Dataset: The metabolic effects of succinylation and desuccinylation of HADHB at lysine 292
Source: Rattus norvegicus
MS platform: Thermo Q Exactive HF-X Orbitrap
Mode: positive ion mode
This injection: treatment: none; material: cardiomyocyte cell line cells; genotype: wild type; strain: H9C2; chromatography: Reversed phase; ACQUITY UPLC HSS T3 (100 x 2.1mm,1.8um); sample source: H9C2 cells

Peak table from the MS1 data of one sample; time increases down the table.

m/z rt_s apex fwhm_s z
424.568 190 1.3e6 5 3
239.125 190 1.2e6 6 -
193.144 190 1.1e6 11 -
229.105 191 1.9e6 6 -
410.734 191 1.8e6 5 2
536.652 191 1.2e6 4 3
678.338 191 1.2e6 6 2
498.689 191 1.0e6 14 -
392.488 191 9.6e5 7 -
508.958 191 9.8e6 5 3
305.116 191 1.6e6 7 -
410.985 191 1.5e6 5 -
463.767 191 1.3e6 4 2
223.153 191 9.6e5 6 -
486.858 191 9.0e5 6 -
714.362 191 9.0e5 5 -
602.836 192 2.1e6 5 2
486.658 192 1.3e6 6 -
409.256 192 1.1e6 5 3
486.460 192 1.1e6 5 -
543.289 192 1.1e6 4 -
346.852 193 2.7e6 5 3
379.864 193 2.2e6 5 3
435.252 193 2.0e6 5 -
608.320 193 1.6e6 8 -
435.002 193 1.4e6 4 2
370.532 193 9.5e5 6 -
732.035 193 9.1e5 3 -
180.102 194 3.3e6 6 -
388.484 194 1.2e6 4 2
478.267 194 1.2e6 6 -
579.307 194 5.4e6 5 2
398.959 194 1.7e6 7 -
891.922 194 1.2e6 4 -
489.516 194 1.2e6 6 -
891.495 194 1.1e6 4 -
445.907 194 8.9e5 5 -
338.447 195 8.7e6 5 2
481.211 195 3.6e6 6 1
398.709 195 2.0e6 5 -
320.437 195 1.4e6 6 -
493.281 195 1.1e6 3 -
322.177 195 1.1e6 7 -
241.110 196 8.8e6 6 2
450.593 196 2.2e6 6 3
588.799 196 1.4e6 5 2
268.649 196 1.1e6 6 -
891.636 196 1.0e6 5 -
518.945 196 9.4e5 3 -
116.107 197 3.2e6 6 -
489.265 197 2.1e6 6 -
571.308 197 1.2e6 4 -
891.780 197 1.1e6 6 -
611.183 197 9.7e5 20 -
459.281 198 7.7e6 6 1
595.294 198 4.1e6 7 2
120.056 198 2.8e6 7 -
880.356 198 2.7e6 8 1
440.682 198 1.8e6 7 2
194.081 198 1.2e6 13 -
212.118 198 1.1e6 6 -
413.842 198 1.1e6 8 -
497.237 198 3.7e6 6 -
462.748 198 2.2e6 14 -
197.079 198 1.6e6 8 -
577.560 199 2.6e6 5 2
99.045 199 1.6e6 11 -
585.661 199 1.1e6 10 -
418.719 199 9.3e5 5 -
462.497 200 4.3e6 9 -
577.312 200 2.2e6 6 2
484.314 200 1.7e6 5 -
572.072 200 1.6e6 7 -
495.611 200 1.5e6 6 3
291.100 200 1.4e6 11 -
262.111 200 9.9e5 8 -
357.743 200 9.1e5 4 -
446.656 201 6.1e6 11 -
514.784 201 4.2e6 5 2
501.756 201 1.7e6 4 -
359.196 201 1.5e6 7 2
622.072 201 1.4e6 5 -
457.658 201 1.3e6 11 -
462.997 201 1.1e6 8 -
458.062 201 1.1e6 6 -
414.244 201 1.1e6 11 -
616.661 201 1.0e6 13 -
446.256 201 8.2e6 9 -
111.117 201 7.5e6 6 1
679.050 201 4.8e6 5 3
210.110 201 3.3e6 6 -
142.122 201 2.6e6 6 -
558.321 201 2.2e6 9 -
743.087 201 1.8e6 10 3
359.448 201 1.4e6 10 -
393.723 201 9.8e5 6 -
488.279 201 9.8e5 4 -
446.454 202 8.9e6 10 -
557.817 202 6.8e6 9 -
188.128 202 5.0e6 6 -
